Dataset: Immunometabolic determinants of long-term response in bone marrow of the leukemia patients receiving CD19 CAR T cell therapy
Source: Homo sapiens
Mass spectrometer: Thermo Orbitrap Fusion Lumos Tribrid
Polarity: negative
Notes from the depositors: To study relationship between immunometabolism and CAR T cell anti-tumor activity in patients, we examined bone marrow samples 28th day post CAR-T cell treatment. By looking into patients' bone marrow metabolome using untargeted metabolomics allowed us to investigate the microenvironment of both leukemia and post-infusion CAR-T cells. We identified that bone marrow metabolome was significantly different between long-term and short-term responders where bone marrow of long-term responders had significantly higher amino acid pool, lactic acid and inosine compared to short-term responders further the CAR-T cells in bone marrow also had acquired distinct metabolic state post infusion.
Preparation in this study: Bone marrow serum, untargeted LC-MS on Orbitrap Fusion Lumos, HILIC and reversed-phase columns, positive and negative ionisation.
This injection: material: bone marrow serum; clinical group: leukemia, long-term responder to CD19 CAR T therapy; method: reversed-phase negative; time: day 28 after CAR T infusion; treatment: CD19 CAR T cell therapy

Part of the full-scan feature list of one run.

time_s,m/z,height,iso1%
461,239.092,2.1e5,-
462,223.095,2.3e5,-
462,622.324,5.7e5,36
462,211.000,5.5e5,-
462,539.250,3.9e5,-
462,168.989,3.9e5,-
462,209.927,1.8e5,-
463,225.897,2.9e5,-
464,193.009,2.1e5,-
464,313.068,3.5e5,-
464,464.302,3.1e5,-
465,277.090,5.0e5,-
465,163.063,2.1e5,-
465,203.111,2.1e5,-
465,481.244,6.7e5,27
465,159.103,4.2e5,-
465,213.113,2.6e5,-
465,173.003,2.2e5,-
466,350.013,4.5e5,-
466,527.286,2.5e5,-
466,304.007,1.8e5,-
466,229.145,1.7e5,-
466,494.194,3.3e5,-
467,331.192,7.2e5,-
467,624.340,4.8e5,39
467,255.026,3.8e5,-
467,397.179,3.5e5,-
467,345.155,2.0e5,-
468,223.020,3.0e5,-
469,405.192,8.0e5,-
469,329.176,6.3e5,-
469,629.355,2.9e5,-
469,241.011,8.5e5,-
469,429.196,2.4e5,-
469,411.239,1.7e5,-
472,383.153,1.1e6,22
472,313.032,1.7e5,-
472,228.160,8.1e5,-
472,169.123,3.7e5,-
472,223.098,2.0e5,-
472,389.091,1.8e5,-
473,630.148,6.7e5,36
473,445.191,2.8e5,-
473,479.229,3.4e5,-
475,199.034,1.2e6,-
475,672.307,4.5e5,35
475,297.125,4.1e5,-
475,285.124,2.8e5,-
475,581.297,2.4e5,-
475,481.244,2.6e5,-
476,488.193,2.4e5,-
476,259.155,2.0e5,-
476,271.155,1.8e5,-
476,225.113,2.6e5,-
476,261.153,2.2e5,-
477,476.183,2.8e5,-
478,222.048,8.3e5,-
478,385.169,1.8e5,-
478,211.098,4.5e5,-
479,231.006,4.6e5,-
479,367.140,3.5e5,-
479,619.290,2.4e5,36
480,176.998,5.0e5,-
480,208.984,4.6e5,-
480,237.035,2.2e5,-
480,288.620,8.8e5,31
480,285.124,2.6e5,-
481,411.239,6.6e5,21
481,297.125,4.4e5,-
481,360.994,2.2e5,-
481,235.020,1.7e5,-
481,313.120,9.9e5,-
481,216.993,1.8e5,-
482,583.313,7.7e5,33
483,215.129,1.3e6,-
484,510.188,2.9e5,-
485,775.680,8.5e5,-
485,335.127,1.9e5,-
486,171.139,1.2e6,-
486,628.311,2.3e5,-
487,223.098,2.5e5,-
488,313.120,9.7e5,-
488,417.213,2.5e5,-
488,159.103,2.4e5,-
488,217.126,1.7e5,-
489,407.281,4.8e5,-
490,227.129,4.0e5,-
490,273.171,2.0e5,-
490,247.020,1.9e5,-
491,681.347,4.6e5,-
491,132.991,2.0e5,-
492,164.997,3.4e5,-
493,225.150,6.5e5,-
493,451.141,1.1e6,23
493,205.009,5.5e5,-
493,377.044,2.0e5,-
493,441.112,1.7e5,-
493,544.259,1.7e5,-
494,453.086,1.2e6,-
494,411.120,7.6e5,-
494,489.136,6.4e5,-
494,483.119,4.2e5,-
494,455.087,3.5e5,-
494,848.493,2.8e5,-
494,285.171,1.8e5,-
495,192.989,1.0e6,-
495,244.985,6.3e5,-
495,646.321,3.7e5,-
495,178.298,2.8e5,-
495,345.038,2.1e5,-
495,441.213,2.0e5,-
495,195.007,1.9e5,-
495,329.233,7.0e5,-
495,561.201,3.7e5,-
496,209.004,5.0e5,-
496,431.229,3.2e5,-
496,191.013,1.9e5,-
496,259.019,1.9e5,-
496,145.008,1.8e5,-
497,303.027,3.5e5,-
498,180.989,7.6e5,-
498,146.987,4.5e5,-
498,190.994,2.9e5,-
498,294.983,2.0e5,-
498,274.995,7.3e5,-
498,663.231,1.8e5,-
498,269.042,1.7e5,-
499,518.228,1.9e5,-
499,223.000,1.0e6,-
499,641.355,6.7e5,-
499,581.241,4.4e5,-
499,185.003,3.1e5,-
500,283.021,3.1e5,-
500,443.211,2.1e5,-
500,168.990,1.8e5,-
500,385.169,1.2e6,21
500,327.099,9.4e5,-
500,174.999,4.9e5,-
501,413.201,4.9e5,-
501,253.010,3.9e5,-
501,431.211,2.1e5,-
501,225.060,1.8e5,-
502,195.103,6.9e5,-
502,287.032,4.3e5,-
503,393.265,7.9e5,-
503,660.168,5.5e5,-
503,205.087,4.0e5,-
503,553.033,1.7e5,-
504,695.362,2.3e5,-
504,241.145,9.5e5,-
504,417.213,7.7e5,-
504,539.250,4.9e5,-
505,405.265,4.9e5,-
505,611.344,2.0e5,-
505,218.988,1.2e6,-
505,238.995,1.1e6,-
505,220.984,9.7e5,-
505,609.314,7.8e5,-
505,260.997,7.0e5,-
505,387.185,6.5e5,-
505,253.144,4.1e5,-
505,198.982,2.9e5,-
505,571.023,2.0e5,-
505,557.007,1.8e5,-
506,526.248,4.3e5,31
506,251.129,4.0e5,-
506,233.004,3.5e5,-
506,455.229,1.2e6,-
506,441.213,6.8e5,-
506,311.013,5.9e5,-
506,194.988,4.6e5,-
506,200.998,2.3e5,-
506,179.013,2.0e5,-
507,130.993,4.8e5,-
507,634.334,2.8e5,-
508,716.266,3.3e5,-
508,146.961,2.1e5,-
508,154.993,4.1e5,-
508,341.067,2.7e5,-
508,301.048,2.3e5,-
509,197.003,6.1e5,-
509,128.997,2.6e5,-
509,234.983,2.3e5,-
509,286.976,2.1e5,-
509,267.026,1.9e5,-
509,499.291,1.3e6,-
509,215.051,1.2e6,-
509,301.120,1.1e6,-
509,599.252,7.6e5,-
509,212.997,4.4e5,-
509,315.027,4.0e5,-
509,157.087,3.5e5,-
509,169.008,2.6e5,-
509,231.142,2.1e5,-
510,497.276,1.2e6,-
510,250.995,5.7e5,-
510,287.223,3.1e5,-
511,202.994,7.3e5,-
511,603.223,6.7e5,-
511,265.010,6.1e5,-
511,299.187,4.4e5,-
511,335.033,3.5e5,-
511,211.019,2.5e5,-
511,186.999,7.9e5,-
511,116.996,4.5e5,-
511,221.082,4.0e5,-
511,260.979,2.6e5,-
511,162.982,1.9e5,-
512,207.005,3.6e5,-
512,253.144,2.0e5,-
512,608.319,2.7e5,-
513,395.034,4.1e5,-
513,327.652,2.6e5,-
513,589.014,1.7e5,-
514,305.023,1.0e6,-
514,285.016,4.2e5,-
514,306.983,3.2e5,-
515,319.039,5.6e5,-
515,269.022,4.3e5,-
515,248.979,4.1e5,-
515,201.015,1.8e5,-
515,276.991,1.2e6,-
515,229.009,9.6e5,-
515,251.092,7.7e5,-
515,227.129,2.7e5,-
515,217.009,2.5e5,-
515,299.033,2.5e5,-
516,275.090,4.0e5,-
516,237.016,2.3e5,-
516,615.029,2.0e5,-
516,214.994,1.0e6,-
516,495.297,7.8e5,-
516,301.011,6.6e5,-
516,292.986,6.0e5,-
516,528.264,3.8e5,38
516,596.293,3.3e5,-
516,171.007,1.8e5,-
517,625.360,1.2e6,45
517,183.139,5.8e5,-
517,279.026,2.1e5,-
518,411.185,5.2e5,-
518,249.016,3.6e5,-
518,162.999,2.7e5,-
518,457.237,2.3e5,-
518,219.845,2.1e5,-
519,329.004,1.1e6,-
519,337.142,1.1e6,-
519,496.304,8.5e5,29
519,243.006,2.9e5,-
519,283.001,1.3e6,-
519,595.289,1.0e6,-
519,289.028,2.4e5,-
519,213.015,2.3e5,-
519,631.024,1.9e5,-
519,549.020,1.7e5,-
520,287.013,9.7e5,-
520,667.243,8.7e5,-
520,187.134,8.6e5,-
520,285.207,8.0e5,-
520,343.020,6.4e5,-
520,297.017,4.4e5,-
520,284.980,3.9e5,-
520,221.004,2.8e5,-
520,198.982,2.3e5,-
520,635.036,2.1e5,-
520,565.033,1.9e5,-
520,255.822,1.9e5,-
520,415.041,1.8e5,-
520,851.564,1.8e5,-
521,313.120,7.3e5,-
521,587.288,6.9e5,-
521,275.013,3.3e5,-
521,178.296,3.2e5,-
522,337.029,1.2e6,-
522,262.995,9.2e5,-
522,267.006,7.6e5,-
522,235.000,5.6e5,-
522,309.017,4.1e5,-
522,347.033,4.0e5,-
522,185.118,3.0e5,-
522,140.996,2.0e5,-
522,242.943,1.8e5,-
522,364.987,1.8e5,-
523,236.979,1.0e6,-
523,317.023,5.0e5,-
523,188.998,3.2e5,-
523,146.961,1.8e5,-
523,225.186,4.8e5,-
523,233.021,2.9e5,-
523,238.077,2.3e5,-
523,271.191,1.8e5,-
523,162.982,1.8e5,-
523,475.042,1.7e5,-
524,620.344,4.3e5,-
524,272.997,8.7e5,-
524,166.993,2.8e5,-
525,294.982,5.6e5,-
525,257.176,4.1e5,-
525,301.202,2.1e5,-
525,537.039,1.7e5,-
526,385.169,8.3e5,-
526,255.160,8.2e5,-
526,542.337,3.4e5,-
526,357.037,2.3e5,-
526,824.545,2.1e5,-
526,371.033,2.0e5,-
526,247.019,1.7e5,-
526,753.407,1.9e5,-
527,218.037,9.6e5,-
527,224.996,7.2e5,-
527,230.988,6.5e5,-
527,277.010,4.2e5,-
527,452.100,4.2e5,-
527,333.054,1.8e5,-
527,388.987,1.8e5,-
527,361.010,1.1e6,-
527,318.983,9.8e5,-
527,316.987,8.1e5,-
527,281.003,7.7e5,-
527,315.008,7.6e5,-
527,432.016,6.7e5,-
527,245.003,6.7e5,-
527,288.992,6.6e5,-
527,219.005,4.7e5,-
527,377.062,4.1e5,-
527,331.039,2.1e5,-
527,513.038,2.0e5,-
527,471.048,1.9e5,-
527,539.036,1.9e5,-
528,284.997,9.1e5,-
528,447.135,8.8e5,23
528,321.018,7.7e5,-
528,296.979,6.0e5,-
528,347.014,5.9e5,-
528,375.026,4.7e5,-
528,321.147,4.7e5,-
528,257.004,4.6e5,-
528,311.186,4.3e5,-
528,198.999,3.8e5,-
528,227.012,2.5e5,-
528,409.051,1.9e5,-
528,300.992,1.2e6,-
528,303.007,8.9e5,-
528,280.985,8.1e5,-
528,507.329,4.8e5,-
528,286.976,2.5e5,-
528,193.009,2.1e5,-
528,245.021,1.8e5,-
528,162.982,1.7e5,-
529,236.979,8.2e5,-
529,611.381,5.8e5,-
529,248.080,2.9e5,-
529,519.029,1.7e5,-
530,391.285,5.3e5,-
530,389.043,1.9e5,-
530,557.046,1.8e5,-
530,584.282,8.4e5,-
530,319.019,6.8e5,-
530,607.349,6.3e5,-
530,241.145,4.0e5,-
530,481.188,3.1e5,-
531,307.019,6.9e5,-
531,342.983,6.1e5,-
531,329.023,3.9e5,-
531,427.041,3.8e5,-
531,351.045,4.1e5,-
532,487.042,2.1e5,-
532,102.934,1.8e5,-
533,178.297,2.8e5,-
533,332.998,1.1e6,-
533,239.013,2.5e5,-
533,217.009,2.2e5,-
533,313.029,1.7e5,-
534,350.210,1.1e6,-
534,261.016,5.1e5,-
534,379.039,3.3e5,-
534,543.010,2.1e5,-
534,334.977,4.1e5,-
534,134.895,4.0e5,-
534,411.046,3.3e5,-
534,356.979,2.6e5,-
535,346.995,9.5e5,-
535,526.248,3.4e5,-
535,443.053,1.8e5,-
536,327.008,6.5e5,-
536,306.982,4.9e5,-
536,349.029,4.8e5,-
536,339.026,4.2e5,-
536,341.023,3.8e5,-
536,549.020,2.9e5,-
536,365.024,8.0e5,-
536,309.171,4.2e5,-
536,271.019,3.0e5,-
536,395.051,2.2e5,-
536,324.017,2.0e5,-
536,448.987,1.9e5,-
536,458.990,1.9e5,-
537,338.989,1.1e6,-
537,221.155,1.3e6,-
537,335.014,8.3e5,-
